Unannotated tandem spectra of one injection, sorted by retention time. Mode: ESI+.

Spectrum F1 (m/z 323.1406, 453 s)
186.222 : 100
265.106 : 57
252.093 : 20
268.970 : 16
121.101 : 16
135.117 : 15

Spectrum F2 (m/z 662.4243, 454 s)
662.426 : 100
589.363 : 47
476.279 : 13
462.264 : 10
590.366 : 10
548.334 : 6
335.198 : 5
534.319 : 4
222.112 : 4
349.212 : 3
263.140 : 3
277.155 : 3
363.188 : 3
477.280 : 3
377.212 : 3
549.339 : 3
633.423 : 2
478.287 : 2
605.358 : 2
463.265 : 2
430.268 : 2
591.368 : 2
209.077 : 2
336.200 : 2
407.212 : 2
535.326 : 2
265.109 : 2
150.054 : 1

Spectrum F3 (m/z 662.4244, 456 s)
662.423 : 100
589.363 : 44
476.277 : 19
590.362 : 13
462.260 : 13
477.280 : 7
222.111 : 6
534.321 : 5
549.335 : 4
137.057 : 4
463.261 : 4
335.198 : 4
548.342 : 4
591.367 : 3
123.042 : 3
659.448 : 3
209.082 : 3
277.154 : 3
435.255 : 3
377.207 : 2
323.151 : 2
223.097 : 2
633.437 : 2
237.116 : 2
283.121 : 2
181.086 : 2
263.139 : 2
341.156 : 2

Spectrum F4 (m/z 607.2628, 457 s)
607.261 : 100
547.239 : 16
579.262 : 15
605.406 : 9
519.241 : 8
179.067 : 7
137.060 : 6
605.342 : 5
323.145 : 5
195.102 : 5
580.281 : 5
193.121 : 4
296.166 : 4
548.233 : 4
351.177 : 4
321.169 : 4
605.289 : 4
123.040 : 4
153.054 : 4
123.080 : 4
337.166 : 4

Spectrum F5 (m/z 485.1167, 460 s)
485.115 : 100
483.342 : 40
482.369 : 36
197.080 : 30
209.084 : 27
483.303 : 23
295.158 : 23
425.342 : 22
181.083 : 19
483.269 : 19
193.086 : 18
179.069 : 17
223.094 : 17
323.140 : 17
353.203 : 16
469.338 : 16
123.042 : 15
237.112 : 15
427.340 : 14

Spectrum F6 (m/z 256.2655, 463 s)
256.265 : 100
88.076 : 12
102.091 : 6
200.206 : 4
111.042 : 3
81.069 : 3
144.138 : 3

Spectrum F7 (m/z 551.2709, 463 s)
551.270 : 100
478.241 : 18
549.253 : 12
479.245 : 8
523.275 : 7
522.260 : 4
521.260 : 3
549.340 : 3
533.261 : 3
491.251 : 3
493.266 : 2
534.281 : 2
509.276 : 2
197.082 : 2
524.275 : 2
536.258 : 2
450.248 : 2
454.246 : 2
422.252 : 1
455.236 : 1
492.266 : 1
309.138 : 1
267.125 : 1
449.198 : 1
495.286 : 1
123.039 : 1
464.224 : 1
293.142 : 1

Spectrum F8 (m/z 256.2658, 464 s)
256.266 : 100
102.092 : 12
88.076 : 8
116.107 : 5
130.126 : 2
172.172 : 2
74.060 : 2
83.086 : 2
97.068 : 2
144.139 : 1
71.087 : 1
100.076 : 1
89.078 : 1
214.219 : 1
81.070 : 1
158.153 : 1
200.203 : 1
111.080 : 1
95.087 : 1
86.060 : 1
158.111 : 1
114.092 : 1
123.079 : 1
212.238 : 1

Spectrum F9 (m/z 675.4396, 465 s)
675.437 : 100
603.380 : 14
476.269 : 5
490.293 : 4
673.453 : 3
604.378 : 2
123.078 : 2
349.215 : 2
562.353 : 2
179.070 : 2
222.112 : 2
377.208 : 2
491.293 : 2
477.284 : 2
548.339 : 2
672.433 : 2
350.217 : 1

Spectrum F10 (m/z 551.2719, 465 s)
551.269 : 100
549.256 : 83
521.260 : 26
478.244 : 20
421.247 : 9
522.256 : 7
523.266 : 7
509.305 : 6
493.263 : 6
433.217 : 6
295.155 : 5
549.344 : 5
209.077 : 5
479.244 : 4
454.235 : 4
161.095 : 4
153.052 : 4
179.067 : 4
121.060 : 4
183.060 : 4
510.273 : 4
137.058 : 4
548.367 : 4
450.245 : 4
82.944 : 3
434.250 : 3
531.235 : 3
521.213 : 3

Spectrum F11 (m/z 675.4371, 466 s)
675.437 : 100
603.382 : 13
604.377 : 8
490.290 : 5
476.278 : 3
548.334 : 2
605.393 : 2
277.157 : 2
378.216 : 2
562.341 : 2
123.042 : 2
193.087 : 2
492.277 : 2
491.299 : 1
449.270 : 1
329.161 : 1
377.204 : 1
423.258 : 1
590.368 : 1
176.151 : 1
549.343 : 1
137.100 : 1
349.220 : 1
673.426 : 1
295.150 : 1
137.057 : 1
365.159 : 1
563.359 : 1

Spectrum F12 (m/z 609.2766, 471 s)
609.279 : 100
591.267 : 20
531.243 : 12
550.258 : 12
559.238 : 11
592.271 : 7
549.263 : 6
477.230 : 6
532.243 : 6
237.113 : 6
503.254 : 5
579.275 : 5
607.388 : 5
577.248 : 4
123.042 : 4
251.125 : 4
521.264 : 4
486.203 : 3
578.256 : 3
593.266 : 3
255.122 : 3
551.258 : 3
137.059 : 3
533.255 : 3
563.294 : 3
367.163 : 3
515.241 : 3
295.152 : 3

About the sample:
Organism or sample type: Ceratotherium simum simum
MS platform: maXis
Preparation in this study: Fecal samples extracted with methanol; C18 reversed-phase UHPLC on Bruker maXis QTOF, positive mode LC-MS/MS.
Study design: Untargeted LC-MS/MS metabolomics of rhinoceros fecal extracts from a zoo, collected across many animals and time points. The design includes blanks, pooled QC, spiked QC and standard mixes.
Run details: method: C18 UHPLC, Bruker maXis QTOF, positive mode; extract: methanol; material: feces
Study: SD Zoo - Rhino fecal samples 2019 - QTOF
